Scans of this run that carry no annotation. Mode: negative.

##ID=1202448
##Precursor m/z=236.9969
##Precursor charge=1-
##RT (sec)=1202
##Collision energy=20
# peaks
[128.994,999]
[108.992,417]
[216.992,396]
[191.958,94]
[155.990,89]
[207.877,89]
[215.013,85]
[160.199,71]
[109.017,71]
[165.899,66]
[195.121,60]
[201.204,53]
[114.939,48]
[167.875,48]
[162.128,45]

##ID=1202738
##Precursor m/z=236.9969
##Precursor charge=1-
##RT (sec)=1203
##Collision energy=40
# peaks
[178.164,999]
[213.041,292]
[145.986,236]
[215.178,184]
[225.118,183]
[120.866,172]
[234.776,170]
[215.214,159]
[207.251,158]
[223.226,137]
[181.011,123]
[233.786,122]
[176.155,122]
[211.264,122]
[106.085,112]
[198.790,110]
[136.054,99]
[129.053,97]
[211.163,86]
[124.156,85]
[123.987,81]
[145.067,61]

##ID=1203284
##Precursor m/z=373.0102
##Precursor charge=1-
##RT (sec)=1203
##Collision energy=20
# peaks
[248.999,999]
[228.990,789]
[205.122,696]
[144.992,627]
[290.988,548]
[161.097,363]
[113.062,296]
[250.001,290]
[352.986,256]
[198.982,228]
[327.175,200]
[373.012,197]
[107.109,152]
[267.156,119]
[218.995,113]
[310.254,104]
[145.039,54]
[249.039,52]
[257.956,47]
[229.105,43]

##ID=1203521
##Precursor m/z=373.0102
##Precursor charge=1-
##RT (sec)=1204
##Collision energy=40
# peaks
[228.986,999]
[188.998,908]
[178.992,819]
[176.996,749]
[214.998,300]
[122.958,150]
[359.946,98]
[111.903,76]
[190.098,75]
[165.134,67]
[242.217,60]
[316.793,45]
[222.792,45]
[269.799,41]
[216.141,40]

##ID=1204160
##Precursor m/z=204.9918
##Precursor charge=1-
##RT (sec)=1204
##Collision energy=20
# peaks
[116.995,999]
[164.992,845]
[141.179,237]
[201.960,232]
[166.211,86]
[199.816,83]
[126.026,75]
[144.018,62]
[193.991,62]
[109.107,55]
[197.865,55]
[100.995,54]
[181.985,54]
[164.010,54]
[117.017,50]
[154.811,46]
[115.130,42]
[198.834,42]
[112.846,41]

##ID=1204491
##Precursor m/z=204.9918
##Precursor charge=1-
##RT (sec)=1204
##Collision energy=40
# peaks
[133.933,999]
[167.907,641]
[178.095,223]
[199.164,222]
[118.989,207]
[128.017,180]
[160.882,178]
[134.925,166]
[104.882,148]
[102.859,133]
[125.002,133]
[134.845,125]
[201.170,107]
[166.172,104]
[157.173,104]
[132.924,79]
[102.977,74]
[163.179,74]

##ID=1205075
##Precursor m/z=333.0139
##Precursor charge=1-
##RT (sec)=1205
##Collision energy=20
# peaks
[293.002,999]
[312.988,865]
[245.122,848]
[123.005,810]
[204.988,750]
[194.020,635]
[252.983,598]
[199.001,484]
[226.989,264]
[114.132,177]
[250.847,150]
[112.006,111]
[326.972,110]
[306.738,88]
[169.990,88]
[263.136,83]
[244.120,83]
[240.263,83]
[195.944,82]
[211.949,73]
[120.919,71]
[147.973,71]

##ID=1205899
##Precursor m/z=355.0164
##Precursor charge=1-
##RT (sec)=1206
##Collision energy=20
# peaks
[312.975,999]
[111.078,942]
[180.997,792]
[303.998,608]
[205.002,560]
[311.261,452]
[154.992,440]
[247.011,438]
[265.804,346]
[337.235,325]
[129.050,275]
[248.015,245]
[112.954,144]
[313.079,137]
[229.116,121]
[178.991,118]
[264.041,109]
[231.109,93]
[251.873,92]
[248.997,78]
[304.034,76]
[140.127,76]

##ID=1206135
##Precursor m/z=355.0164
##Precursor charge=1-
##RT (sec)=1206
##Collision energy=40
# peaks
[155.007,999]
[104.986,935]
[200.999,599]
[274.997,402]
[112.008,355]
[152.995,208]
[211.001,169]
[276.303,125]
[232.931,95]
[251.101,87]
[317.767,70]
[141.174,61]
[239.003,61]
[302.315,61]
[221.989,61]
[292.025,57]
[350.712,56]
[303.070,56]
[195.179,52]
[346.920,52]
[225.055,48]
[133.985,48]

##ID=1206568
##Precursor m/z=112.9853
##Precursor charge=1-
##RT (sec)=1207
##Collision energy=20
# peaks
[111.283,999]
[110.799,234]

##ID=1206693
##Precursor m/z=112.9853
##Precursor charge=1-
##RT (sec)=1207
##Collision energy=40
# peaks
[103.948,999]

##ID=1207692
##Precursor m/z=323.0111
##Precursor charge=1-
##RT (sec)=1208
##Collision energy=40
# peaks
[178.991,999]
[218.987,565]
[167.008,477]
[177.043,467]
[232.042,225]
[261.110,119]
[283.731,82]
[287.250,72]
[109.006,56]
[112.987,54]
[253.990,49]
[175.929,49]
[207.807,46]

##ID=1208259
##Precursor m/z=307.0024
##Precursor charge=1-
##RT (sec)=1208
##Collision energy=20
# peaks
[154.989,999]
[226.006,895]
[151.074,525]
[195.024,523]
[283.995,444]
[198.981,360]
[174.076,149]
[281.889,112]
[226.115,105]
[244.185,99]
[262.004,87]
[121.937,80]
[198.999,79]
[195.938,68]
[209.911,68]
[229.074,68]
[250.105,68]
[182.858,62]
[170.880,62]
[217.869,62]
[241.007,62]
[237.222,57]

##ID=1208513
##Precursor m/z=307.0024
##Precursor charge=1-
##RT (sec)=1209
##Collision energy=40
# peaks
[140.992,999]
[152.996,863]
[190.994,714]
[116.996,466]
[111.008,413]
[129.101,258]
[236.812,135]
[216.982,78]
[180.809,77]
[225.243,54]
[155.850,53]
[117.138,50]
[179.228,50]
[200.047,50]
[229.179,50]
[253.226,50]
[101.982,47]
[189.059,46]
[233.254,46]
[201.063,42]

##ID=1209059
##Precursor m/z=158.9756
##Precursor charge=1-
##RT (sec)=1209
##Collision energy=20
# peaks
[104.068,999]
[129.148,999]
[154.016,999]
[146.171,864]
[128.107,847]
[119.950,692]
[128.068,615]
[113.113,544]
[125.883,495]
[137.000,471]
[145.923,384]

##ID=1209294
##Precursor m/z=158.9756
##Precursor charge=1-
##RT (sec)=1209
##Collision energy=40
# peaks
[134.104,999]
[148.924,267]
[154.811,145]
[105.910,121]
[127.078,121]
[130.956,121]

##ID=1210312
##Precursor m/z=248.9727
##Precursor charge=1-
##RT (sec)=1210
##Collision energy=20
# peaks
[248.974,999]
[205.156,125]
[171.135,10]

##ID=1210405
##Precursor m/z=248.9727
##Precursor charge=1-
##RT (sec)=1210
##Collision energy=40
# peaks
[116.995,999]
[105.014,936]
[225.927,368]
[240.737,284]
[105.038,56]
[105.053,51]

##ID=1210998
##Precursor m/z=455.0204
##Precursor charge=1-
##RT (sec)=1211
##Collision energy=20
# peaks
[290.983,999]
[329.986,843]
[134.011,842]
[259.004,832]
[310.985,632]
[367.159,495]
[281.002,478]
[354.980,380]
[331.002,334]
[415.018,327]
[409.330,320]
[170.989,257]
[282.978,232]
[240.985,225]
[262.992,216]
[346.985,206]
[297.015,177]
[291.099,177]
[451.107,173]
[218.989,156]
[163.134,138]
[397.361,135]

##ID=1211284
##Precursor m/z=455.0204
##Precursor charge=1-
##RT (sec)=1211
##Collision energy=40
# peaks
[166.990,999]
[240.987,832]
[200.998,710]
[111.078,703]
[116.994,593]
[188.993,419]
[339.411,362]
[165.010,350]
[226.990,331]
[189.997,302]
[297.008,279]
[223.998,271]
[265.993,249]
[234.982,232]
[442.339,216]
[254.989,190]
[300.987,179]
[222.995,67]
[386.069,63]
[164.986,61]
[355.370,59]
[271.704,55]

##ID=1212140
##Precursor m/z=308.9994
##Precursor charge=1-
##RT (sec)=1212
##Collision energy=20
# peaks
[240.987,999]
[184.988,983]
[224.994,784]
[193.005,760]
[205.006,720]
[179.106,608]
[228.991,459]
[221.004,433]
[236.997,430]
[156.986,297]
[168.007,282]
[116.995,279]
[266.043,80]
[185.032,73]
[194.011,54]
[281.849,44]
[213.072,44]
[268.128,44]
[241.066,41]
[227.849,40]

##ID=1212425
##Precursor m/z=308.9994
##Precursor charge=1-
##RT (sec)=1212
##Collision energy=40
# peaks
[209.002,999]
[281.987,850]
[106.067,125]
[292.940,119]
[218.917,109]
[107.094,97]
[211.042,97]
[176.811,92]
[104.136,92]
[302.001,87]
[245.796,81]
[136.151,77]
[278.038,76]
[123.043,70]
[203.058,65]
[277.824,65]
[184.819,60]
[102.120,60]
[194.888,54]
[280.083,51]
[248.272,49]
[273.834,49]

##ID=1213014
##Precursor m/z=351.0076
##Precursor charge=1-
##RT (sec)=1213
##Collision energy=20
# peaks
[197.001,999]
[147.005,585]
[206.983,544]
[330.994,344]
[270.996,263]
[323.188,255]
[167.016,250]
[290.987,249]
[244.983,242]
[226.995,202]
[287.009,103]
[175.064,75]
[147.030,49]
[330.793,42]

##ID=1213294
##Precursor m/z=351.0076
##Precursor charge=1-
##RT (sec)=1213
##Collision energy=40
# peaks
[206.987,999]
[140.997,465]
[252.971,421]
[147.995,398]
[290.987,397]
[178.992,306]
[147.007,258]
[179.007,257]
[108.988,236]
[116.995,170]
[198.999,134]
[214.991,110]
[252.999,72]
[196.952,52]
[271.045,50]
[239.062,44]

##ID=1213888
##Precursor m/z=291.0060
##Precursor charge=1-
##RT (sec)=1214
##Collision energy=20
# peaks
[220.984,999]
[204.987,713]
[240.047,563]
[154.992,557]
[141.126,550]
[139.983,436]
[191.997,374]
[222.992,304]
[252.968,170]
[255.728,142]
[160.067,88]
[176.853,84]
[238.922,64]
[252.984,60]
[222.906,48]
[247.828,44]
[192.025,40]
[229.927,40]

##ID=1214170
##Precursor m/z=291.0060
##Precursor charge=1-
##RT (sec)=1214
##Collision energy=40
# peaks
[116.995,999]
[143.997,133]
[141.137,85]
[244.196,72]
[225.212,68]
[284.141,63]
[287.893,59]
[213.844,55]
[225.196,51]
[166.069,46]
[254.184,46]
[283.058,43]
[112.902,42]
[246.953,42]

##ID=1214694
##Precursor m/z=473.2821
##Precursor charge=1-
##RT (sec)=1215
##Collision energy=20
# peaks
[473.283,999]
[289.010,184]
[354.007,165]
[293.770,146]
[149.988,121]
[373.013,104]
[369.003,82]
[454.005,81]
[224.991,80]
[306.979,74]
[348.985,72]
[143.069,71]
[346.985,69]
[293.012,57]
[430.048,39]
[446.037,38]
[127.039,37]
[329.000,36]
[373.986,34]
[111.042,31]
[307.987,30]
[426.254,28]

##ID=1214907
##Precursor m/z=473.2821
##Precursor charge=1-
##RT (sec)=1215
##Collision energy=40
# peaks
[473.279,999]
[457.251,941]
[205.158,778]
[182.986,446]
[170.041,413]
[290.006,368]
[333.996,364]
[205.995,344]
[458.253,321]
[328.999,303]
[224.996,273]
[166.995,228]
[240.978,219]
[253.013,211]
[132.989,205]
[302.999,203]
[273.989,199]
[441.213,198]
[280.986,192]
[267.117,185]
[255.199,161]
[297.009,147]

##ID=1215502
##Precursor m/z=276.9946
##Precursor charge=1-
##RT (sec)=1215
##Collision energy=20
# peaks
[217.990,999]
[207.012,895]
[170.990,884]
[228.989,757]
[105.982,724]
[139.014,510]
[237.061,169]
[180.988,153]
[111.998,136]
[191.159,100]
[179.857,72]
[193.183,68]
[238.224,68]
[108.017,59]
[127.844,59]
[174.969,58]
[145.884,50]
[178.006,50]
[218.033,50]
[119.977,50]
[224.055,50]
[122.983,46]

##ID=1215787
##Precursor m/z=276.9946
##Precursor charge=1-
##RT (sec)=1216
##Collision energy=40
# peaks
[168.990,999]
[134.037,834]
[100.005,337]
[265.782,281]
[120.141,116]
[173.892,94]
[233.855,86]
[205.204,75]
[225.959,60]
[199.844,51]
[134.058,51]
[228.127,43]
[265.808,42]
[237.929,41]

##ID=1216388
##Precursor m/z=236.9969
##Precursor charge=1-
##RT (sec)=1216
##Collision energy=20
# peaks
[108.988,999]
[128.995,557]
[216.985,525]
[104.997,444]
[192.988,266]
[207.231,141]
[179.200,126]
[211.992,82]
[233.213,66]
[101.047,56]
[219.236,47]
[109.027,43]
[116.912,43]
[189.193,43]
[121.016,43]

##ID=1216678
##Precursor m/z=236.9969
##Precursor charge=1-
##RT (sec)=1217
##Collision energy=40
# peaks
[116.991,999]
[116.027,853]
[171.089,377]
[162.181,375]
[206.790,330]
[210.028,309]
[190.779,272]
[159.192,243]
[116.852,199]
[183.131,199]
[166.131,184]
[213.057,178]
[200.165,176]
[205.081,154]
[231.183,135]
[169.963,133]
[225.069,118]
[202.909,114]
[161.889,110]
[182.863,110]
[214.796,110]

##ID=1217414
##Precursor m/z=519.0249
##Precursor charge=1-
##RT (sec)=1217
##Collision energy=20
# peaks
[354.999,999]
[314.985,985]
[348.009,782]
[172.004,644]
[498.984,550]
[387.000,544]
[373.011,477]
[242.986,470]
[328.977,435]
[253.177,421]
[398.978,406]
[450.146,405]
[439.073,392]
[266.962,387]
[419.011,386]
[387.972,371]
[267.008,365]
[205.090,364]
[332.112,363]
[127.039,343]
[187.995,324]
[289.007,320]

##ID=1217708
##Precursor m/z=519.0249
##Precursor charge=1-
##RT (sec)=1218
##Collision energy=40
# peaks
[256.999,999]
[315.026,933]
[166.006,926]
[354.997,849]
[229.006,819]
[219.005,818]
[218.980,737]
[228.985,691]
[267.021,649]
[334.987,623]
[314.997,619]
[314.978,592]
[306.981,575]
[254.984,567]
[357.010,563]
[398.987,499]
[212.996,499]
[230.988,493]
[328.981,434]
[116.996,426]
[283.000,404]
[370.972,392]

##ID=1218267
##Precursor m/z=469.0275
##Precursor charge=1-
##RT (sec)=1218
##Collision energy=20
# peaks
[324.989,999]
[326.982,811]
[108.093,683]
[196.986,640]
[247.000,623]
[264.985,608]
[344.977,575]
[248.992,530]
[390.992,498]
[300.989,473]
[305.003,468]
[274.996,467]
[368.973,452]
[339.155,406]
[350.012,344]
[296.992,325]
[241.113,292]
[345.019,285]
[284.993,219]
[341.001,211]
[380.969,203]
[382.994,202]

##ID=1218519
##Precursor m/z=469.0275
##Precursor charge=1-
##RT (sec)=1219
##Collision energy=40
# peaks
[194.985,999]
[284.992,968]
[264.987,922]
[407.390,906]
[433.366,683]
[297.240,655]
[324.988,600]
[260.712,473]
[454.793,463]
[187.894,414]
[118.993,402]
[351.006,398]
[200.995,360]
[213.000,358]
[306.984,328]
[268.966,313]
[266.979,300]
[255.005,269]
[305.375,248]
[229.210,107]
[335.674,107]
[383.035,94]

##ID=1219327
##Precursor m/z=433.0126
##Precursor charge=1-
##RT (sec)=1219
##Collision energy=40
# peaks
[240.991,999]
[276.990,400]
[206.988,387]
[203.092,309]
[268.980,233]
[209.001,221]
[248.979,179]
[170.988,174]
[222.996,166]
[228.985,162]
[241.985,159]
[242.986,140]
[266.988,134]
[247.024,115]
[250.270,65]
[238.745,52]
[225.186,43]
[381.268,43]

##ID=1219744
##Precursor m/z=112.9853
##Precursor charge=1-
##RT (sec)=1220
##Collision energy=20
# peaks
[112.747,999]

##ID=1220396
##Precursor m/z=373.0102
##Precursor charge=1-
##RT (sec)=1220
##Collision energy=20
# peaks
[228.991,999]
[195.002,173]
[332.972,158]
[152.997,146]
[252.989,145]
[250.996,133]
[145.039,119]
[233.032,97]
[153.093,87]
[288.988,81]
[237.105,70]
[249.001,69]
[284.976,66]
[200.996,64]
[286.994,63]
[244.997,44]
[352.930,42]
[295.154,42]

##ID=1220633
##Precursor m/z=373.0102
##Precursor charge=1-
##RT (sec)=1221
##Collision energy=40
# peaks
[178.988,999]
[214.980,521]
[201.023,371]
[123.078,212]
[112.054,197]
[265.954,66]
[313.891,54]

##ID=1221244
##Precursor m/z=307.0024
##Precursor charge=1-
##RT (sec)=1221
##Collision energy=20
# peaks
[219.011,999]
[186.983,755]
[238.972,679]
[240.986,253]
[154.150,250]
[212.854,186]
[266.991,141]
[256.936,98]
[299.246,76]
[244.115,60]
[127.981,56]
[134.856,56]
[219.073,49]
[252.801,49]
[233.281,48]
[128.927,44]
[128.864,44]
[160.182,44]
[192.971,44]
[277.720,44]
[104.921,42]

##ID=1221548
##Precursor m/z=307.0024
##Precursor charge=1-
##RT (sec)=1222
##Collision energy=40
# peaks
[179.010,999]
[140.998,851]
[172.996,694]
[116.995,368]
[266.849,243]
[300.305,78]
[245.894,59]
[207.206,55]
[268.749,51]
[209.796,48]
[260.195,48]
[181.067,47]
[124.837,47]
[262.190,47]
[227.230,45]
[170.907,45]
[244.039,43]
[199.011,43]
[179.048,40]
[283.093,40]

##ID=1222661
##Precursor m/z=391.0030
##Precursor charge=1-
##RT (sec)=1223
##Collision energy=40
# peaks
[266.986,999]
[214.990,453]
[202.988,434]
[290.982,297]
[105.998,259]
[231.009,175]
[133.009,175]
[183.004,161]
[216.985,137]
[149.001,124]
[222.995,120]
[204.152,111]
[357.215,96]
[287.845,86]
[242.988,69]
[179.010,59]
[156.085,55]
[239.902,52]
[132.849,46]
[200.839,44]
[267.036,41]

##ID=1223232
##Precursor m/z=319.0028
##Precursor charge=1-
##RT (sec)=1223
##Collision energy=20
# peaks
[278.976,999]
[116.993,711]
[116.151,580]
[238.987,420]
[190.991,232]
[220.840,183]
[221.951,183]
[250.033,151]
[199.953,123]
[117.028,77]
[279.222,64]
[313.910,64]
[127.844,59]
[132.069,58]
[170.194,56]
[132.093,53]
[205.034,52]
[188.964,52]
[226.105,52]
[239.286,52]
[285.268,52]
[315.662,52]

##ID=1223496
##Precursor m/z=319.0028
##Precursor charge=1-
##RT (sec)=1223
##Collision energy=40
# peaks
[278.985,999]
[128.988,899]
[238.993,887]
[140.993,607]
[177.221,335]
[314.150,207]
[170.149,149]
[225.285,142]
[279.048,100]
[252.314,100]
[180.791,88]
[190.962,80]
[149.859,71]
[306.915,64]
[286.861,57]
[108.107,57]
[178.842,57]
[204.035,57]
[204.905,57]
[274.934,57]
[307.231,57]
[163.068,50]

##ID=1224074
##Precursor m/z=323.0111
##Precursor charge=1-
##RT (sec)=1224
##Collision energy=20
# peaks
[108.988,999]
[143.071,669]
[282.976,631]
[255.990,603]
[255.002,593]
[156.054,432]
[282.891,387]
[149.086,337]
[178.989,283]
[305.212,279]
[218.984,236]
[216.987,227]
[177.210,171]
[149.138,115]
[117.990,100]
[113.020,81]
[219.066,77]
[166.038,66]
[256.813,65]
[176.049,57]
[141.956,57]
[256.024,56]

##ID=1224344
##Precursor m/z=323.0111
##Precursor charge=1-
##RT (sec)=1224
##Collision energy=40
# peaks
[176.994,999]
[166.993,964]
[199.009,586]
[307.274,68]
[235.085,63]
[177.030,62]
[226.775,59]
[167.026,56]
[273.223,45]
[161.072,41]
[199.133,41]

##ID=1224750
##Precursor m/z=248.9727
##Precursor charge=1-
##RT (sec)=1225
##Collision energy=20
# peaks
[248.973,999]
[183.042,169]
[154.993,142]
[204.965,60]
[117.126,33]
[181.132,15]

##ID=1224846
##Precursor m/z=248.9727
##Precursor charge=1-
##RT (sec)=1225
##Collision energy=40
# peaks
[154.988,999]
[140.993,739]
[225.770,51]

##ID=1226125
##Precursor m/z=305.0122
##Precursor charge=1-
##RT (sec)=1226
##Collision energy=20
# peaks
[265.009,999]
[116.993,920]
[192.994,828]
[176.996,692]
[245.003,679]
[197.002,572]
[140.995,442]
[256.989,436]
[261.179,413]
[216.948,402]
[264.984,272]
[216.985,237]
[284.991,230]
[117.014,82]
[201.959,67]
[177.047,66]
[138.101,63]
[252.850,62]
[303.289,62]
[170.018,57]
[126.007,51]
[241.875,48]

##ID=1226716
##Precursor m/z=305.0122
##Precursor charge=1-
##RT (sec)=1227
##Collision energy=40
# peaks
[166.989,999]
[163.017,750]
[197.001,436]
[282.766,110]
[259.781,80]
[162.948,79]
[154.953,72]
[178.224,71]
[228.789,71]
[197.185,63]
[231.903,59]
[230.016,55]
[250.209,55]
[160.019,55]
[274.836,51]
[292.714,51]
[297.735,48]
[220.742,47]
[166.190,44]
[105.007,44]
[299.721,44]
[195.233,43]

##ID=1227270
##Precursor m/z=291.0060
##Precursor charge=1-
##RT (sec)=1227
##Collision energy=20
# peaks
[132.989,999]
[186.996,963]
[203.011,566]
[263.164,543]
[251.013,299]
[243.775,237]
[125.890,173]
[142.988,164]
[223.093,134]
[201.160,114]
[156.807,95]
[130.011,89]
[105.014,80]
[286.997,79]
[180.118,66]
[188.911,66]
[152.943,54]
[267.707,54]
[193.851,54]
[205.971,54]
[248.129,48]
[205.911,48]

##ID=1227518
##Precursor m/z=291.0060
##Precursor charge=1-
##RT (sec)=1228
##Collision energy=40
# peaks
[116.995,999]
[104.996,366]
[202.992,281]
[133.017,127]
[154.009,91]

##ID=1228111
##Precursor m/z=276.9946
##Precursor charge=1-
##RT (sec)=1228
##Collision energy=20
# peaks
[140.993,999]
[115.029,412]
[171.113,203]
[141.025,167]
[209.917,131]
[196.230,116]
[165.944,86]
[136.842,85]
[118.940,68]
[234.078,66]
[261.059,65]
[120.950,62]
[131.024,58]
[250.198,58]
[147.865,49]
[231.120,46]
[218.044,46]
[267.133,42]
[136.151,42]
[241.925,42]
[194.786,40]

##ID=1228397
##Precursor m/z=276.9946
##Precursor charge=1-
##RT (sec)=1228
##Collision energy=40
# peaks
[152.844,999]
[196.020,686]
[205.164,490]
[193.913,392]
[236.088,235]
[203.936,216]
[228.253,216]
[139.121,202]
[267.730,196]
[244.164,177]
[261.143,176]
[193.938,176]
[272.088,176]
[118.111,162]
[157.038,157]
[140.024,157]
[226.900,157]
[117.032,141]
[118.909,139]
[211.896,139]
[110.953,137]
[125.964,137]

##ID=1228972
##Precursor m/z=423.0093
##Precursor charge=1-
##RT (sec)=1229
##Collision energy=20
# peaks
[342.986,999]
[178.997,659]
[248.021,618]
[187.001,556]
[278.985,533]
[266.976,481]
[267.003,412]
[281.243,353]
[113.006,320]
[228.138,276]
[382.994,218]
[361.313,196]
[110.964,195]
[227.006,187]
[214.993,184]
[302.993,164]
[291.853,155]
[352.806,150]
[412.146,75]
[188.224,69]
[122.134,66]
[315.007,61]

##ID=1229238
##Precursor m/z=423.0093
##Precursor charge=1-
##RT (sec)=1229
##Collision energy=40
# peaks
[228.981,999]
[202.995,484]
[206.987,449]
[284.020,365]
[146.987,309]
[222.999,244]
[187.900,224]
[235.055,164]
[175.992,125]
[254.051,73]
[215.122,61]
[203.048,42]
[308.207,42]
[230.977,42]

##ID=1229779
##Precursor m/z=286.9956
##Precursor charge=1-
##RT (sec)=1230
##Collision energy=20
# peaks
[141.052,999]
[225.202,944]
[116.995,531]
[192.991,517]
[197.006,382]
[267.991,373]
[227.156,345]
[165.819,126]
[141.075,102]
[225.233,59]
[258.051,48]
[144.983,47]
[160.120,47]
[283.082,43]
[134.828,43]

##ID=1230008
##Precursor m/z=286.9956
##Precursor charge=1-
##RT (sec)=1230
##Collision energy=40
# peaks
[152.991,999]
[206.252,786]
[271.090,596]
[258.996,152]
[257.940,75]
[153.019,65]
[154.085,49]
[153.154,49]
[241.919,49]
[230.824,46]
[137.061,45]
[179.946,45]
[165.085,41]
[237.110,41]
[172.981,41]
[227.798,41]

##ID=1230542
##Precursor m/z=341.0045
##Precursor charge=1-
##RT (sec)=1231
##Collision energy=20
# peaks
[279.264,999]
[295.267,827]
[295.226,706]
[183.983,543]
[280.986,534]
[215.991,475]
[256.985,385]
[188.988,377]
[111.077,366]
[323.168,343]
[311.253,280]
[237.016,254]
[216.991,238]
[171.035,176]
[234.994,135]
[323.260,111]
[252.988,102]
[184.937,100]
[261.295,76]
[316.341,57]

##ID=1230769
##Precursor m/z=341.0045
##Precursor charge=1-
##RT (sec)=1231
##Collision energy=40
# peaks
[199.004,999]
[252.984,623]
[229.008,403]
[140.992,326]
[274.076,114]
[189.064,64]
[202.108,53]
[265.890,46]
[210.926,45]

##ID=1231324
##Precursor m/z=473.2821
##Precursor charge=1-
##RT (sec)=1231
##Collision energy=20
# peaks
[473.283,999]
[145.024,143]
[178.995,139]
[320.997,124]
[296.996,121]
[139.002,112]
[292.977,104]
[226.017,100]
[245.004,100]
[112.984,92]
[324.996,72]
[325.272,69]
[270.977,67]
[180.063,66]
[415.181,62]
[116.995,54]
[413.004,54]
[301.157,53]
[321.651,51]
[128.992,46]
[348.983,45]
[259.982,44]

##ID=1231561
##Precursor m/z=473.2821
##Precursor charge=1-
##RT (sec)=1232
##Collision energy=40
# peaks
[473.286,999]
[251.014,493]
[205.159,449]
[208.025,380]
[457.247,364]
[167.107,336]
[243.106,279]
[252.984,262]
[178.978,234]
[183.022,231]
[372.986,215]
[109.007,203]
[346.989,191]
[210.040,153]
[285.015,129]
[259.987,123]
[214.995,116]
[292.976,113]
[269.319,99]
[309.001,84]
[434.853,81]
[199.004,73]

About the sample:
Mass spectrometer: Agilent 6560 Ion Mobility
Preparation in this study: Cell lysis, methanol protein precipitation, MTBE liquid-liquid extraction with SPLASH LIPIDOMIX; hydrophobic phase analysed by reversed-phase LC-MS (Hypersil GOLD aQ) on Agilent 6560 ion mobility, negative mode.
This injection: method: negative mode, DDA, reversed phase lipidomics; run type: pooled QC; chromatography: Reversed phase; Thermo Hypersil GOLD aQ (100 x 2.1mm,1.9um); material: Kidney
Data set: Hypertonic stress promotes intracellular lipid accumulation via glutamine anaplerosis
